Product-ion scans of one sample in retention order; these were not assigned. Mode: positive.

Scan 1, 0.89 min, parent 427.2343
59.0662 18
59.0751 8
232.9788 1
232.9917 1
367.0884 2
427.2360 100

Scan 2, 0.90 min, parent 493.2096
147.0196 2
165.0324 4
175.0152 4
231.0737 2
231.0875 2
275.0673 9
313.1144 4
321.0335 3
331.1311 42
339.0395 9
369.1778 6
377.0897 12
387.1940 18
395.1032 37
433.1556 27
437.1552 6
451.1657 100
493.2089 53

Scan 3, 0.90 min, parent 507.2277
59.0631 2
195.0367 33
195.0449 4
275.0739 6
321.0256 3
331.1302 19
365.1787 7
377.0989 10
387.1877 11
395.0991 24
395.1118 5
405.9511 14
423.9678 6
433.1528 23
446.9631 16
447.2047 4
451.1621 100
465.9655 6
507.2243 22

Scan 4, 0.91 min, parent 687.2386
116.9681 10
134.9776 3
195.0358 69
395.1060 2
493.2156 4
669.1799 3
687.2382 100

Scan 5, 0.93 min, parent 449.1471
57.0713 2
116.9722 8
255.0022 7
262.8335 5
337.0284 57
372.9836 4
388.9115 6
393.0872 100
431.0179 8
449.1475 62

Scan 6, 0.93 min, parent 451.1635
83.0512 2
117.0102 2
135.0232 2
147.0195 1
165.0307 3
175.0157 12
181.0252 1
227.0433 2
231.0752 3
275.0714 11
304.8617 2
313.1111 1
321.0358 4
331.1316 31
339.0424 5
369.1855 1
377.0875 13
387.1797 2
387.1991 6
387.2157 2
390.9797 2
395.1033 44
433.1559 18
451.1640 100

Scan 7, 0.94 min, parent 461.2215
147.1140 4
165.0322 9
195.0352 4
238.9964 4
241.0616 4
297.1233 10
353.1902 22
398.9286 2
404.1835 5
405.1525 3
419.1877 3
419.2137 7
461.2229 100

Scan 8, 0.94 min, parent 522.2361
195.0368 2
260.9917 2
265.1059 3
337.0275 24
393.0862 55
401.9843 7
443.9875 5
449.1488 100
449.1750 17
466.1766 6
505.2063 4
505.2270 6
522.2381 16

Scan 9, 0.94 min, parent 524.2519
331.1294 13
369.1797 2
377.0903 6
387.1919 9
395.1021 17
433.1570 13
449.7675 2
451.1653 100
507.2252 7
524.2567 9

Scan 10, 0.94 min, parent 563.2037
59.0635 9
116.9650 12
116.9723 6
195.0356 100
369.0374 13
371.0613 10
534.0209 8
563.2048 27

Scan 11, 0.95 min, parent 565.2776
59.0650 6
116.9699 4
195.0359 31
268.9504 3
310.9968 5
329.0080 14
353.0455 3
371.0550 100
509.2184 10
565.2805 79

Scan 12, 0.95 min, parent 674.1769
441.9862 13
498.1590 11
511.1539 6
542.1588 2
555.1404 2
558.1252 4
559.1382 25
560.1412 8
570.1851 14
574.1791 2
600.1450 2
614.1614 100
615.2045 7
616.1715 6
618.0057 3
618.0260 7
630.1789 3
633.1685 13
635.9986 3
636.0424 3
655.8787 3

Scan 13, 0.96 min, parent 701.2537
116.9697 5
152.9907 2
195.0363 56
451.1643 8
645.1919 13
701.2554 100

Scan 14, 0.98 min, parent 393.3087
149.0234 18
163.1131 3
209.1267 4
292.2010 7
293.1853 4
302.1853 8
337.0249 3
376.2112 2
376.2574 100
393.3055 7

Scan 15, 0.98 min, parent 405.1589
57.0745 5
116.9691 2
119.0244 2
119.0444 2
147.1176 3
175.0166 22
195.0365 31
211.1578 4
227.0548 4
231.0790 11
277.0257 4
293.0324 29
349.0964 100
405.1609 75

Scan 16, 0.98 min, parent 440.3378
60.0846 2
85.0296 13
180.9817 10
195.0324 3
321.2284 2
339.2256 4
350.0379 4
440.3390 100

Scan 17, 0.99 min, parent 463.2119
59.0631 19
59.0738 10
195.0351 18
380.1490 5
384.9635 17
463.2132 100

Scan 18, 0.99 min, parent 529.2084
195.0374 8
217.0173 4
409.1746 28
469.1812 13
473.1446 100
529.2072 35

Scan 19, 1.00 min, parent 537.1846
116.9693 7
134.9792 3
195.0357 100
414.9348 7
481.1765 17
537.1876 15

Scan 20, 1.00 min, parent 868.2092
498.1517 3
559.1450 11
560.1583 4
570.1678 9
614.1600 100
615.1663 3
632.1781 2
674.1794 11
674.2006 7
808.1951 69
868.2131 93

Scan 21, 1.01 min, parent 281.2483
55.0580 16
69.0751 18
81.0705 13
84.0827 53
97.1045 14
98.9792 21
109.1042 22
121.1002 47
127.0867 8
133.1030 41
145.1047 26
149.0956 35
150.0241 26
151.0236 18
161.0949 18
163.1533 18
197.1400 40
225.1274 22
239.1146 44
239.1506 22
239.1615 33
240.1359 100
263.1817 23
263.2000 23
263.2331 35

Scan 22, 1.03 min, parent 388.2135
114.9577 4
116.9647 5
163.0745 5
175.0141 13
175.0341 7
194.0536 8
194.0918 3
195.0380 7
196.0389 2
231.0825 6
259.0731 11
315.1352 100
371.0929 2
371.1998 74
388.2100 70

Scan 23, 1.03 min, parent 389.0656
116.9683 32
134.9792 5
152.9887 3
195.0361 100
371.0547 15
389.0641 5

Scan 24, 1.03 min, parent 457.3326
97.0670 1
109.1002 2
116.9716 2
116.9788 2
119.1029 1
121.1033 1
133.1032 8
135.1180 2
147.1132 1
151.1103 2
163.1217 7
177.1296 3
187.1481 3
195.0454 5
271.2033 3
337.2075 11
397.0070 10
397.1194 8
421.3127 14
439.3110 3
439.3270 10
457.3354 100

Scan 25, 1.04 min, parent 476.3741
116.9700 6
151.1093 13
183.1118 2
195.0343 18
201.1631 5
253.1921 20
269.1884 12
269.2057 3
271.2033 6
273.2158 13
297.2212 3
331.1550 13
405.3144 25
416.0703 15
423.3248 98
441.3324 100
458.1656 12
459.2805 23
459.3477 66
476.3685 68

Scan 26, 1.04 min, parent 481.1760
165.0299 6
175.0135 4
181.0238 3
195.0381 19
313.1365 4
369.0486 19
369.1905 1
425.1089 50
481.1776 100

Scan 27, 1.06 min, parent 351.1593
133.0302 13
149.0277 6
165.0708 11
176.0585 6
193.0654 67
193.0857 11
195.0366 10
202.0756 15
221.0949 7
231.0782 13
233.0542 10
233.0710 5
259.0750 12
277.0879 100
332.1277 6
351.1551 23

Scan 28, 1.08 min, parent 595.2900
59.0656 8
195.0373 2
401.1945 44
475.0030 1
535.0846 1
535.2249 6
539.2056 4
539.2318 7
554.1874 8
595.2889 100

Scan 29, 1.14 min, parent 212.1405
58.0645 18
69.0491 13
81.0712 14
89.0576 17
110.0720 6
170.1337 21
194.0813 7
195.1228 93
212.1398 100

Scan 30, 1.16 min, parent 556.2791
104.1137 61
195.0277 10
317.1751 40
317.1826 100
362.1630 57
453.1665 64
515.3004 17
515.3164 34

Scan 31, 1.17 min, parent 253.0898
59.0641 40
88.9402 2
114.9537 3
116.9684 77
134.9776 5
152.9893 3
195.0359 100
253.0887 6

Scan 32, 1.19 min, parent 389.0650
116.9682 34
134.9786 5
152.9884 2
195.0357 100
371.0534 18
389.0645 5

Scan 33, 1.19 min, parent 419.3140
116.9703 37
125.1011 24
149.0255 44
195.0413 90
217.0556 21
256.9618 12
299.0165 37
337.2022 95
378.1372 8
401.3043 60
402.2085 26
419.3183 100

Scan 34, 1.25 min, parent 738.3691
184.0731 30
526.3303 3
544.3389 100
738.3667 18

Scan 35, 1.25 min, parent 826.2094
184.0744 3
507.2388 2
542.3283 4
542.3513 4
544.3340 3
560.1608 6
566.3209 5
573.1557 4
631.1640 2
632.1750 78
808.2181 2
826.2043 100

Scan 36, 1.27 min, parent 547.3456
86.0975 1
104.1102 2
105.1120 1
124.9985 1
166.0656 1
184.0741 19
185.0768 12
186.0785 16
187.0837 3
427.0107 1
529.3335 5
545.6016 1
547.3507 100

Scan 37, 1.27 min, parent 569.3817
86.0983 3
104.1087 21
105.1112 5
125.0002 6
184.0737 100
185.0768 23
551.3329 44
567.5459 6

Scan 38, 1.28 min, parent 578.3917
184.0735 47
502.3161 2
520.3401 100
578.3856 13

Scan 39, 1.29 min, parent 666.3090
86.1011 1
104.1087 6
162.9487 1
314.0690 2
367.1971 17
503.1880 3
547.2230 3
550.2614 13
563.1918 2
606.2814 36
606.3280 4
666.3069 100

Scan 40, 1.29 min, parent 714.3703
184.0729 27
502.3360 3
520.3384 100
714.3661 19

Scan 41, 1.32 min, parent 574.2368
83.0503 2
104.1086 2
125.0006 1
135.0226 3
147.0186 1
176.0112 13
176.9967 1
184.0737 7
203.0082 1
204.0419 13
228.0401 1
262.0815 1
274.0818 2
290.0736 1
304.0945 1
322.0222 1
323.1757 3
343.1930 1
353.1845 3
368.0655 25
479.1894 1
515.2717 2
550.3147 1
566.3266 1
568.3550 2
572.4020 1
572.5101 1
574.2321 100

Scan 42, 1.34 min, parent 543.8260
86.0984 4
104.1085 20
125.0003 6
184.0736 100
258.1104 3
361.2737 2
483.2547 4
484.2580 14
502.3232 2
510.2816 4
526.3279 89
527.3475 4
543.8261 19

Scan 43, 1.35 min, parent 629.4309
71.0767 1
86.0990 23
104.1069 2
125.0010 6
143.0858 1
157.0992 1
166.0618 3
184.0743 27
198.0829 3
361.2656 1
518.7387 1
526.3286 5
532.3160 1
544.3216 1
558.3362 2
558.3640 6
583.3036 1
599.2980 1
629.4281 100

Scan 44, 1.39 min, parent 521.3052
86.0987 4
104.1083 23
105.1114 5
125.0003 8
166.0628 2
184.0737 100
185.0765 28
258.1091 3
338.2780 3
444.2598 2
503.3333 41
519.6962 5

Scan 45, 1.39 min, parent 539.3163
86.0974 2
104.1086 13
125.0015 2
162.9469 1
166.0660 1
181.0355 1
184.0746 7
185.0758 1
236.9865 1
240.0997 1
319.1968 7
337.2681 1
337.2832 4
399.1622 1
439.1985 2
443.1908 1
443.2606 2
455.1854 11
455.2162 1
473.2089 1
499.2113 1
500.7598 3
502.2594 3
502.3290 12
502.3555 1
509.7817 5
537.6024 1
539.3124 100

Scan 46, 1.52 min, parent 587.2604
116.9696 2
184.0672 4
195.0370 10
223.0566 2
297.1248 2
393.0317 4
471.1241 3
542.2048 87
587.2667 100

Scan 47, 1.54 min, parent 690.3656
184.0734 38
478.3291 4
496.3398 100
630.1931 6
690.3682 21

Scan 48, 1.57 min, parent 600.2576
59.0635 26
59.0725 3
104.1140 8
459.2437 17
518.3214 25
518.3465 10
533.2597 2
600.2585 100

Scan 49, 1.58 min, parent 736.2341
134.9817 7
195.0346 100
618.1835 24
736.2272 60

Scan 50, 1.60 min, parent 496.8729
86.0987 6
104.1084 19
125.0005 10
166.0629 3
184.0737 100
258.1099 2
313.2737 6
419.2566 2
478.3287 34
494.7712 3

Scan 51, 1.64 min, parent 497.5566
60.0855 2
86.0996 7
87.1024 2
104.1095 30
105.1125 12
125.0015 12
166.0636 4
184.0746 100
185.0772 48
258.1104 4
259.1143 2
313.2754 4
314.2781 11
420.2583 4
479.3327 68
495.7711 9

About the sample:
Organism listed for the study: Homo sapiens/Rattus norvegicus
Sample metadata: method: QTOF positive mode
Study: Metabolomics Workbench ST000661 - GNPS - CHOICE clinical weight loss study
